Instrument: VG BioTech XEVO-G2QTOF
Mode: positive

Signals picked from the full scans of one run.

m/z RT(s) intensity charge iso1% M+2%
240.160 658 5.7e2 - - -
459.317 658 4.9e2 - - -
225.167 658 4.8e2 - - -
255.229 659 4.9e2 - - -
171.146 659 7.5e2 - - -
438.382 659 4.7e2 - - -
149.023 659 1.3e3 - - -
637.311 659 6.7e2 - - -
615.403 659 5.9e2 - - -
653.261 659 5.9e2 - - -
144.981 660 6.4e2 - - -
153.130 660 5.2e2 - - -
297.239 660 5.3e2 - - -
377.330 660 6.0e2 - - -
149.018 660 5.5e2 - - -
255.233 660 5.4e2 - - -
202.179 660 4.8e2 - - -
616.409 661 5.3e2 - - -
240.165 661 5.9e2 - - -
171.148 661 8.2e2 - - -
181.127 661 6.9e2 - - -
297.242 661 5.1e2 - - -
171.150 662 5.3e2 - - -
149.021 662 7.7e2 - - -
356.354 662 8.1e2 - - -
279.235 662 4.7e2 - - -
171.148 663 9.2e2 - - -
608.265 663 5.8e2 - - -
240.160 663 8.0e2 - - -
285.223 663 6.5e2 - - -
356.349 663 5.0e2 - - -
610.292 664 6.3e2 - - -
285.217 664 5.4e2 - - -
85.076 664 1.4e3 - - -
240.158 664 7.8e2 - - -
146.982 664 7.2e2 - - -
149.026 664 5.5e2 - - -
181.121 665 6.0e2 - - -
283.265 665 1.5e3 - - -
624.265 665 7.5e2 - - -
271.285 665 5.3e2 - - -
659.224 666 1.4e3 1 30 -
202.182 666 7.5e2 - - -
270.283 666 8.6e2 - - -
202.179 666 6.3e2 - - -
146.980 666 7.0e2 - - -
1241.566 667 1.3e3 - - -
659.234 667 1.3e3 - - -
1243.540 667 8.8e2 1 38 -
102.129 667 7.7e2 - - -
281.253 667 6.3e2 - - -
226.179 667 4.7e2 - - -
146.977 667 5.8e2 - - -
338.338 667 8.1e2 - - -
282.218 667 5.6e2 - - -
1241.549 667 1.3e3 - - -
283.265 667 1.2e3 - - -
660.227 667 5.0e2 - - -
624.264 667 5.0e2 - - -
283.261 668 6.3e2 - - -
267.264 668 5.2e2 - - -
608.269 668 8.4e2 - - -
85.076 668 1.5e3 - - -
130.160 668 5.0e2 - - -
235.180 669 5.0e2 - - -
624.293 669 4.8e2 - - -
608.254 669 5.1e2 - - -
623.262 669 6.0e2 - - -
599.394 669 4.6e2 - - -
354.336 669 6.1e2 - - -
236.143 669 4.8e2 - - -
104.107 669 5.7e2 - - -
599.414 669 4.9e2 - - -
225.169 669 9.1e2 - - -
200.163 669 5.8e2 - - -
624.286 669 5.8e2 - - -
235.179 670 5.5e2 - - -
144.982 670 1.6e3 - - -
623.279 670 9.8e2 - - -
621.266 670 1.5e3 - - -
240.160 670 1.1e3 - - -
591.268 671 6.4e2 - - -
226.177 671 1.3e3 1 17 -
637.264 671 9.2e2 - - -
146.979 671 8.6e2 - - -
209.155 671 6.3e2 - - -
228.196 671 5.7e2 - - -
625.266 671 5.0e2 - - -
591.246 671 6.4e2 - - -
202.180 671 8.2e2 - - -
171.152 672 6.4e2 - - -
591.259 672 6.1e2 - - -
631.235 672 6.7e2 - - -
202.185 672 6.3e2 - - -
153.138 672 5.1e2 - - -
235.180 673 5.1e2 - - -
592.254 673 1.5e3 - - -
240.165 673 5.7e2 - - -
595.287 673 9.3e2 - - -
184.132 673 5.5e2 - - -
